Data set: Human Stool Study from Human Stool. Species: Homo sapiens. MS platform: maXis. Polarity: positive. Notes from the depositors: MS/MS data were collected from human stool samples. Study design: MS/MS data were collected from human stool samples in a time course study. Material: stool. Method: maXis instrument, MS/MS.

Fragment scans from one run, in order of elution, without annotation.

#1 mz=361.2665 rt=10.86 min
109.1005	20
121.0986	12
124.0864	11
135.1099	15
141.1207	18
149.1271	16
160.1173	11
177.1215	11
181.0569	14
189.1203	11
198.1242	10
199.1300	12
224.1170	10
253.2473	19
281.2442	17
286.1789	10
321.2395	16
337.2045	17
338.2054	12
355.2061	15
356.2129	14
361.2650	100

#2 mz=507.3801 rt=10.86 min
98.9722	12
109.1005	12
132.0987	15
133.0955	12
135.1149	14
145.1003	13
173.1286	11
189.1203	29
198.1225	25
213.1607	11
231.1283	10
321.2346	23
321.2778	10
337.1963	58
339.2841	10
355.2111	100
356.2159	10
358.2582	22
358.7572	14
373.2168	27
377.2373	11
397.1546	10

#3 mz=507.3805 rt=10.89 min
98.9749	22
135.1164	25
186.1241	18
189.1194	25
191.1040	19
198.1242	86
199.1230	18
207.1269	20
321.2376	26
321.2729	34
325.2511	18
337.1997	22
339.2905	21
355.2074	100
356.2148	34
358.2586	77
358.7607	56
359.2623	18
373.2184	58
377.2283	48
378.3096	18
431.3450	27

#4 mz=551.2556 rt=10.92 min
239.1409	3
407.2113	3
436.2132	4
449.2188	3
451.2392	6
463.2070	3
464.2475	3
479.2521	5
480.2371	3
495.2606	9
496.2693	6
507.2241	4
508.2377	7
509.2368	3
522.2565	3
523.2618	43
523.3618	4
524.2627	13
525.2648	4
536.2275	4
537.2281	5
551.2559	100

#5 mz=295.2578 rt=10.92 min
95.0491	15
96.0583	8
105.0678	8
107.0861	14
109.0975	16
113.0583	100
114.0640	7
115.0611	7
121.0985	11
122.1037	7
133.1034	7
135.1133	11
139.1091	7
141.1265	12
149.1293	12
165.1615	8
179.1348	7
183.0212	6
190.0468	8
209.1882	7
218.1079	7
223.1685	7

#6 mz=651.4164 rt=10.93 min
215.0535	16
267.0578	8
271.0793	16
289.0904	8
299.1075	9
322.2383	7
332.1364	8
334.1519	17
350.1506	19
352.1660	24
353.1702	37
354.1748	9
355.1750	12
356.1763	8
370.1852	35
371.1820	100
372.1842	26
373.1810	22
375.1820	9
391.1911	10
648.4241	8
651.4112	11

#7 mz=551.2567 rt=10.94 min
91.0515	5
107.0832	5
145.0966	4
321.2377	6
393.2026	4
423.2412	9
450.2317	4
451.2436	6
452.2534	4
463.2029	5
464.2112	4
495.2646	16
496.2697	9
507.2259	5
508.2333	6
522.2552	8
523.2590	49
524.2634	14
524.3296	4
525.2676	10
536.2385	8
551.2558	100

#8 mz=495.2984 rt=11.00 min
98.9831	62
107.0857	7
121.0968	7
123.1126	8
124.9979	7
129.0450	7
131.0861	8
133.0933	7
145.0988	7
155.0070	100
173.0147	15
180.0298	8
182.1134	7
188.1416	7
197.1320	7
199.1124	8
211.7640	7
231.0192	7
318.2413	12
321.2356	9
346.9747	7
361.2550	9

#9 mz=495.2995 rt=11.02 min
98.9826	38
112.1124	6
123.0788	11
155.0075	100
165.0901	8
173.1285	8
187.1045	7
187.1534	7
189.1199	13
197.1769	7
210.9666	7
229.0461	9
233.1877	8
248.0476	7
266.1383	6
295.2650	7
324.6851	6
347.9903	6
350.3377	7
361.2632	18
377.2414	7
378.2402	7

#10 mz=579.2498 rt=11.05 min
321.2306	3
506.2142	5
507.2713	4
535.2617	100
535.3514	4
536.2648	47
537.2726	22
538.2783	7

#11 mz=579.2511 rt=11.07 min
301.1328	3
462.2309	3
491.2818	4
506.2264	5
517.2494	4
535.2609	100
536.2659	39
537.2749	67
538.2789	18

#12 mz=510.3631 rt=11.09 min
105.0672	16
107.0880	17
121.0990	20
135.1145	33
142.0243	100
147.1139	60
149.1322	20
159.1131	15
161.1310	53
162.1375	19
163.1439	24
175.1443	52
177.1583	21
193.1890	22
198.1278	16
243.2055	23
259.2426	30
321.2238	17
341.3009	27
355.2216	16
369.3444	97
370.3459	37

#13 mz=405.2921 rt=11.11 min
112.9975	3
123.0792	11
151.0733	100
152.0759	14
169.0230	4
177.0903	6
191.1034	18
192.1056	5
205.1162	8
387.2858	3

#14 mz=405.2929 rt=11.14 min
112.9959	4
123.0799	8
150.0674	3
151.0737	100
152.0765	10
161.1327	4
169.0220	5
175.1082	4
191.1034	13
205.1211	3
387.2766	3

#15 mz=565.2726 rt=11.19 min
111.0419	3
144.0715	2
145.0969	2
149.1375	2
167.1039	3
181.0480	2
194.1135	2
216.0293	2
216.0732	2
240.2434	2
250.1784	2
251.1477	2
279.1184	2
327.1404	2
334.1559	4
433.2283	3
477.2197	4
505.2454	3
506.2597	10
507.2821	4
562.4103	2
565.2725	100

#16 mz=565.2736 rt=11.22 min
95.0841	2
159.1142	2
165.0870	2
297.1540	2
301.1408	2
305.2121	2
341.1712	2
411.3585	2
477.2198	2
492.2416	2
494.2416	2
505.2148	2
506.2622	6
507.2690	4
542.3554	2
547.2632	2
550.2491	2
550.4027	2
563.2884	2
563.3312	2
563.3970	2
565.2724	100

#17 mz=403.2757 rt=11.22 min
123.0806	6
135.0782	4
137.1321	6
149.1326	5
151.0733	100
152.0784	11
161.1303	5
164.0831	7
177.0904	5
191.1038	35
192.1073	4
203.1078	4
205.1180	7
227.1149	4
267.1593	5
285.1691	13
303.1808	10
341.1649	5
369.2299	6
401.1941	4
401.3087	4
403.2747	19

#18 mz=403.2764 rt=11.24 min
101.0176	7
123.0817	8
137.1302	9
145.0982	9
150.0649	16
151.0733	100
152.0776	7
158.9944	9
163.0688	12
173.0922	7
174.1346	9
175.1100	9
177.0880	18
187.1105	9
191.1024	31
205.1205	10
285.1731	20
286.1828	11
303.1841	15
304.1745	10
363.1516	7
403.2797	33

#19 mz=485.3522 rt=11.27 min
98.9833	6
115.0720	6
128.0591	6
159.1180	6
164.9933	5
172.1311	6
201.1295	5
220.1033	6
246.1513	5
279.0650	6
321.2726	9
331.1284	6
335.1737	6
335.2865	8
341.9288	5
353.6760	6
383.1624	7
401.2815	6
482.3833	7
482.8099	7
483.3945	7
485.3523	100

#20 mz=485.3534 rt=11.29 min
95.0839	4
98.9859	12
113.0602	5
119.0829	5
132.0416	4
140.9934	5
148.0058	4
149.0058	4
159.0777	5
175.1122	4
177.1057	4
197.1268	8
197.1916	4
204.0576	5
204.1371	4
248.1573	4
275.9422	6
310.3028	4
321.2689	7
339.3348	5
483.3328	7
485.3530	100

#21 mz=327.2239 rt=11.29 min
95.0848	12
109.1001	7
109.1147	9
111.0527	9
119.0786	9
139.1092	7
172.9900	8
176.9840	8
193.1119	8
196.0287	8
198.0907	8
200.9969	7
215.1971	7
225.7567	7
254.2850	8
285.0469	8
286.1726	8
297.1295	8
301.1864	7
304.1856	12
325.1967	11
327.2249	100

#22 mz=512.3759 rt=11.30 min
109.0992	10
117.0742	10
121.1021	17
123.1167	9
135.1124	10
142.0239	100
146.0871	9
147.1152	17
149.1308	13
155.0080	22
163.1502	9
173.0150	10
175.1444	10
184.0933	11
189.1615	11
207.2101	9
285.6882	10
317.1612	10
341.2981	24
369.3429	19
388.3113	9
437.9551	9

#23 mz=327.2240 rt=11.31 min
91.0535	8
95.0852	8
107.0880	8
127.1161	8
135.1148	9
156.9714	8
159.1029	8
174.9880	11
175.0748	8
185.1342	8
188.0820	9
189.0046	9
200.1047	8
215.0952	8
223.7900	8
238.1772	8
242.1478	9
248.1606	9
285.1754	8
303.1755	8
304.1745	8
327.2243	100

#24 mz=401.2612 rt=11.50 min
46.9499	8
85.8811	9
91.0536	8
115.9609	8
149.1296	12
154.8867	10
162.1412	10
165.1646	9
169.0962	9
177.1007	9
188.9720	9
189.0048	10
192.9521	9
243.0460	13
247.1881	9
259.1839	10
278.1960	8
317.1795	10
341.2374	19
361.1469	9
399.3130	17
401.2614	100

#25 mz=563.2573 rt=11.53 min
109.0995	2
143.0819	3
169.1273	2
170.1136	2
202.0329	2
271.0877	2
293.1758	4
296.1546	2
311.1906	3
329.2027	2
337.2746	2
339.2892	2
431.2180	2
468.3502	2
479.7234	2
489.2217	3
490.2420	3
504.2417	9
505.2406	2
560.3781	2
561.3920	4
563.2580	100

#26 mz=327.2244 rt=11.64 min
95.0854	44
105.0703	16
107.0879	27
119.0857	41
131.0001	20
131.0841	28
133.1002	40
135.1163	26
142.0247	16
146.1001	20
149.1344	19
159.1151	28
161.1293	18
165.0854	22
171.1118	28
173.1334	19
187.1464	18
201.1636	21
210.8863	21
223.1989	18
279.2646	16
327.2276	100

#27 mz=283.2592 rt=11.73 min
121.1007	36
149.1286	22
169.1001	17
171.0796	28
177.1641	20
185.1294	17
192.8734	20
197.1266	19
200.0760	33
201.0906	23
206.0820	21
207.0896	24
209.1066	21
214.0973	47
215.1049	71
216.1119	26
221.1025	18
222.1097	100
223.1169	62
231.1194	32
243.1205	22
252.1186	71

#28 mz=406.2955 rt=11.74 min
112.9977	100
121.0980	33
123.1166	35
145.1065	32
151.0761	38
174.9887	33
176.1155	41
190.9968	32
191.1275	38
194.0526	32
195.1035	33
196.9821	54
199.0351	33
209.0803	33
222.1141	33
241.1254	35
283.1278	35
284.3064	32
292.3391	33
329.1533	36
390.1710	36
406.2975	68

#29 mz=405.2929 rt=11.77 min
113.0175	13
124.9630	12
169.0499	14
201.0173	11
202.0218	12
224.0285	12
231.1200	11
233.1157	11
234.0301	11
252.1054	11
252.1299	22
259.0498	12
271.0681	10
282.1290	13
282.1790	11
301.0874	11
304.8205	13
313.0938	11
363.2180	11
387.2479	11
403.2682	12
405.2916	100

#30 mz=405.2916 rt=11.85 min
122.9776	11
139.0134	12
167.0912	10
183.0433	11
208.1013	13
209.0055	10
211.0399	13
225.0617	10
229.1208	11
241.1259	11
252.1232	33
253.1456	10
259.1294	17
264.1273	12
280.0523	13
281.1611	11
282.1519	13
309.2048	11
318.1714	11
334.2103	12
337.2018	18
405.2891	100

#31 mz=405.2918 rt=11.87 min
112.9981	15
118.0809	11
119.0831	13
148.1221	10
155.0747	10
169.0250	16
169.1272	13
183.0299	11
193.2255	13
199.1388	10
209.1032	12
220.9063	12
267.0573	10
271.1266	11
317.1936	10
323.2726	12
337.2045	21
338.1884	10
355.2143	12
362.3415	10
403.2799	50
405.2921	100

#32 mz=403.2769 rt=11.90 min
124.9984	5
129.9693	5
134.1032	5
135.1158	6
141.0905	5
164.1546	5
166.8934	5
181.9987	5
184.9865	5
186.9337	5
217.2025	6
241.8946	6
252.1157	5
254.0732	6
304.2859	6
319.1929	12
337.2002	13
343.2380	5
344.9572	5
385.1888	5
401.2640	7
403.2778	100

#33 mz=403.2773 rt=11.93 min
95.0899	6
113.9618	5
130.0168	6
132.0829	6
141.0929	8
149.1361	5
155.0203	5
189.1196	5
205.0103	5
210.1105	6
215.0721	5
223.0267	7
253.1362	5
259.1230	5
270.0705	5
285.1112	5
351.8171	6
365.3368	7
370.2085	6
371.2265	5
401.2518	7
403.2758	100

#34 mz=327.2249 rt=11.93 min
91.0564	17
108.0896	11
117.0694	12
121.0630	12
129.0627	12
143.0798	11
145.0576	11
145.1041	18
147.1179	11
149.1035	11
156.1707	11
157.1012	14
159.1212	12
174.9867	14
192.9963	11
201.1607	13
228.1287	11
228.8949	13
285.2096	12
325.2105	25
325.3667	11
327.2254	100

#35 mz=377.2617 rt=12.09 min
113.0577	30
143.0833	16
149.1286	21
152.9979	18
153.0171	21
154.9998	18
163.0033	17
163.1071	17
170.9934	17
172.9868	29
174.9883	18
181.0151	18
185.0083	34
189.0018	18
195.0645	16
223.0098	20
246.0614	18
295.2570	18
334.1670	23
335.1493	21
337.2060	22
377.2595	100

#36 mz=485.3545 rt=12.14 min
109.0715	2
123.1233	3
133.1085	3
135.1151	4
149.1304	3
157.1029	2
165.1341	3
175.0805	2
185.0048	3
189.1636	3
195.0842	4
215.1814	2
217.9328	2
251.0692	2
262.1527	3
327.0904	2
337.1595	3
339.1858	2
396.8668	2
483.3322	3
483.3804	2
485.3537	100

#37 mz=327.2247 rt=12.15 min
107.0856	11
109.1005	17
111.0839	11
119.0852	12
131.0834	11
139.1073	10
143.0833	10
147.1184	11
160.9893	11
166.0421	10
175.0568	11
178.0967	14
192.8667	13
197.1246	12
213.1614	15
214.0213	10
215.0228	14
219.1434	12
225.1455	11
263.1739	11
311.3481	11
327.2250	100

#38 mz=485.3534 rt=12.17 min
130.9683	2
163.9891	2
175.1750	3
187.1458	2
193.0516	3
194.0139	2
205.9992	3
208.0957	2
210.0155	2
217.1905	2
245.1517	2
281.9618	2
292.7540	3
313.2694	2
314.2729	2
357.2790	3
403.0321	2
446.4624	2
477.6794	2
481.8111	2
483.3396	3
485.3530	100

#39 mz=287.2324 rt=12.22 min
107.0877	20
115.0509	24
116.9713	14
117.0719	18
119.0842	17
121.0658	15
135.0802	16
143.0844	19
146.1006	22
161.1362	16
164.1076	14
173.1346	17
182.1034	17
189.1636	14
217.8780	15
229.1561	15
230.8708	17
238.8723	16
243.2072	16
269.2206	22
285.2893	16
287.2320	100

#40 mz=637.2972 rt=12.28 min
147.1158	22
175.0118	4
177.0531	5
239.0454	11
295.1064	5
327.2255	10
335.2497	8
337.0180	49
338.0214	5
351.1717	4
393.0810	52
394.0803	9
469.1104	9
469.1693	4
470.1208	4
525.1725	42
526.1752	15
527.1732	4
581.2344	100
582.2368	49
583.2380	7
637.2932	31

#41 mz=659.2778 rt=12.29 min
96.8738	10
201.1807	9
247.1713	8
301.1352	19
335.2524	26
337.1278	10
341.3160	8
351.2360	10
351.2716	10
355.2542	10
356.2628	9
374.0934	8
378.2686	8
381.2950	15
436.2069	8
465.3398	9
478.2489	9
525.1724	12
603.3646	8
641.4252	9
657.5237	11
659.2740	100

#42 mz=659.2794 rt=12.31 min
136.1041	14
146.0563	13
151.0786	16
167.0297	13
203.0231	14
228.1740	13
275.2249	13
301.1344	16
301.1629	19
326.2532	13
335.2491	23
351.2202	14
352.2516	18
355.2608	15
357.2707	17
359.2022	13
363.1748	20
368.3639	14
409.9895	14
656.5483	15
657.3972	15
659.2772	100

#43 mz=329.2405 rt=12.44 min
95.9079	14
107.0886	24
117.0683	17
141.1287	15
149.1292	23
152.1443	14
159.1211	14
171.1229	13
183.1111	17
194.1793	13
205.1019	14
205.1884	13
222.1465	13
229.1813	13
231.1354	13
234.0851	13
243.7784	13
271.2452	18
283.2054	18
298.1803	13
327.2248	100
329.2393	14

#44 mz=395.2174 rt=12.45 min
116.9709	29
130.9972	32
142.9958	24
156.9770	23
158.9926	63
160.9895	23
167.0343	26
170.9937	33
172.9898	24
173.0095	61
174.9882	100
176.9832	28
177.0016	23
184.9826	29
185.0101	31
186.9800	22
189.0038	60
191.0024	23
199.0244	31
209.0796	25
313.1606	31
331.1721	34

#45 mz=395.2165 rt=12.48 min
116.9728	33
118.9773	21
130.9994	41
145.0160	23
156.9772	31
157.0128	22
158.9930	46
160.9874	27
170.9931	66
173.0077	56
174.9884	100
176.9844	29
181.0526	22
184.9833	50
185.0081	36
187.0237	26
189.0042	66
190.9990	27
198.9960	27
313.1629	30
331.1753	33
333.1725	21

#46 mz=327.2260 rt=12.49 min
91.0464	8
107.0839	9
117.0706	9
120.0813	9
149.0096	10
149.0824	9
157.0993	9
181.1745	8
202.8482	8
213.1244	8
217.8836	9
221.1082	9
225.2089	8
243.8951	9
253.2480	8
261.9040	8
267.1151	8
278.1906	8
281.2857	12
312.0980	8
325.2068	9
327.2252	100

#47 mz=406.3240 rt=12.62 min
94.9584	11
112.9331	11
112.9972	10
135.1136	11
165.0960	14
169.0232	26
177.0006	10
181.0591	11
181.1581	11
184.0402	10
185.0447	10
206.1565	12
209.0280	15
263.0743	17
266.1168	12
267.1685	11
339.2251	11
345.1168	11
347.1683	12
360.3190	100
361.3235	31
406.3207	46

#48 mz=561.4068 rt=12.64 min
121.1012	11
135.1172	12
141.1239	12
151.1441	11
177.1646	11
185.0095	11
205.0421	10
221.0812	10
247.2413	11
265.2493	27
270.9449	10
309.2008	24
311.2141	33
312.2219	13
337.2331	23
339.2444	25
403.0795	12
422.0933	12
529.4999	10
559.3808	38
559.4788	10
561.4022	100

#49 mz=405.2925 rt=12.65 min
95.0843	11
113.0029	13
125.0786	12
135.0258	11
137.0561	25
150.9762	11
159.1109	12
169.0208	12
171.0797	14
177.0191	11
198.2538	18
209.0146	12
219.0730	13
226.2297	14
263.2354	12
270.1625	12
290.1192	12
339.2186	20
347.1622	12
360.3192	91
361.3281	16
405.2930	100

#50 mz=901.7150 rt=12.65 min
72.0773	4
116.0724	4
137.1498	4
185.1339	4
215.1338	4
219.2142	4
245.2153	6
277.2133	13
283.9919	4
386.9549	4
404.1907	4
461.3140	4
483.3269	4
541.7505	4
571.2914	4
599.4984	10
600.4968	7
601.5187	7
621.4729	26
622.4775	7
679.2510	4
901.7159	100

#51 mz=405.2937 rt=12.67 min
107.0850	11
121.1006	9
137.0574	14
139.0418	8
146.9854	8
161.1284	13
178.1769	8
190.1631	8
213.0719	8
225.0852	8
236.1457	11
246.1368	9
247.0451	8
256.8507	8
264.2590	8
281.0788	9
322.2095	9
323.3073	8
339.2105	12
360.3175	65
361.3223	17
405.2946	100

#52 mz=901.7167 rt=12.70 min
111.1177	4
139.0608	4
149.1284	4
195.1152	3
203.1426	3
247.1014	3
247.2733	3
263.2320	4
277.2116	6
303.2352	3
327.8646	3
406.3242	4
497.3640	4
506.9183	3
534.2501	4
599.4961	11
600.5016	7
619.4552	4
621.4767	11
622.4874	5
623.4902	7
901.7156	100

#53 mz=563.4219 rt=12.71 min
95.0854	17
111.1182	21
135.1150	28
145.0878	29
149.1309	31
153.1228	27
177.1588	27
181.1541	23
191.1730	29
247.2425	36
265.2505	100
266.2564	24
281.1716	41
309.2018	25
311.2173	31
312.2166	22
337.2307	18
339.2451	63
340.2464	21
549.3990	24
561.4068	64
563.4209	57

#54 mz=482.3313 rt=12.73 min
181.0270	14
183.0331	14
187.0714	17
218.9349	19
227.1007	12
260.9391	14
263.9656	15
280.9478	20
286.9688	16
292.9451	15
298.9662	13
304.9655	15
306.9561	20
308.9632	14
319.2551	44
320.2632	16
321.0110	13
329.0052	13
332.9974	14
337.2744	13
359.0170	14
482.3300	100

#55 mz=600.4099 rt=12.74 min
119.0832	32
125.0612	31
145.0994	44
157.0952	37
159.1166	36
165.0896	100
171.1153	35
181.1214	39
201.1291	23
203.1400	30
204.1409	26
208.1401	26
221.1524	87
287.1978	47
311.1926	29
312.2035	25
314.2101	34
340.2336	40
341.2353	35
352.2403	40
440.2849	36
598.4962	28

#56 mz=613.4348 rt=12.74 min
121.0502	11
123.1147	14
145.1236	9
155.0677	9
193.0963	9
207.1218	9
235.1813	11
251.1862	9
261.2078	10
286.9677	9
299.2625	10
327.2303	12
328.2281	19
332.1741	14
333.1981	17
337.2303	12
401.3626	12
433.2527	10
532.4960	13
597.4411	10
611.4270	42
613.4364	100

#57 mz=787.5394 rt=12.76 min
144.0791	2
173.0144	2
174.1090	2
180.1377	2
184.0719	6
189.1038	2
283.2616	3
357.2764	3
395.2521	8
396.2536	4
405.2918	5
406.3221	4
429.1747	2
432.9138	2
439.1479	2
446.0898	2
464.2736	2
487.2804	3
504.2586	3
772.5857	2
785.4721	2
787.5388	100

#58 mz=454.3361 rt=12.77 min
109.0654	10
120.0828	26
121.1006	11
134.0576	12
135.0837	13
169.1561	12
172.0428	21
173.0954	15
187.0350	11
213.0400	11
297.0420	11
302.2444	12
305.2759	28
313.1541	11
332.2665	11
341.2994	13
352.1912	13
374.7633	10
393.7296	11
408.2334	11
452.0332	11
454.3373	100

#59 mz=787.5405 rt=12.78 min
120.0877	2
170.9888	2
184.0732	7
185.0177	2
241.0426	2
245.1241	2
257.9603	2
305.2061	3
314.2171	2
340.1666	2
357.2711	3
358.9602	3
359.2841	4
395.2506	8
398.2823	2
405.2880	3
406.3201	6
408.3362	2
415.2688	3
743.3874	3
785.5551	4
787.5376	100

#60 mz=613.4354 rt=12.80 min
97.1049	10
109.1081	10
116.0896	10
129.0715	11
163.1074	10
175.1426	9
235.1203	11
251.0633	9
273.1144	10
279.2230	10
293.2615	9
305.1610	18
319.2184	24
321.2348	20
517.3810	21
526.3171	11
595.4232	14
597.4366	17
599.4467	10
610.3907	9
611.4189	23
613.4371	100

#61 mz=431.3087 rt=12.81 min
109.1061	11
122.0717	11
123.0793	12
135.0791	13
149.0942	13
149.1354	9
150.0671	25
151.0735	100
152.0785	12
152.1067	8
163.0726	12
165.0881	14
175.0762	8
176.0604	9
176.0841	9
189.0867	14
191.1060	32
338.3336	9
357.2711	13
414.3435	44
415.3468	20
431.3064	50

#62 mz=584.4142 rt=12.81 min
107.0846	28
109.1009	75
121.0976	26
123.0787	25
131.0841	27
133.1032	100
135.0769	28
137.0944	56
143.0840	36
145.1005	52
147.1163	45
157.1005	28
158.1050	27
159.1179	39
173.1291	41
183.1123	49
195.1157	30
197.1282	30
198.1348	33
211.1479	49
221.1488	27
223.1424	52

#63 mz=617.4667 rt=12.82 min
98.8599	16
109.0985	19
123.1138	27
151.0739	16
161.1307	33
189.0025	17
191.0218	15
214.1320	21
245.1178	15
262.2451	17
273.2621	19
298.0429	17
301.1867	15
319.2220	27
321.2372	44
337.1391	19
373.2023	17
427.3766	20
590.8918	16
614.4382	46
615.4522	100
617.4627	79
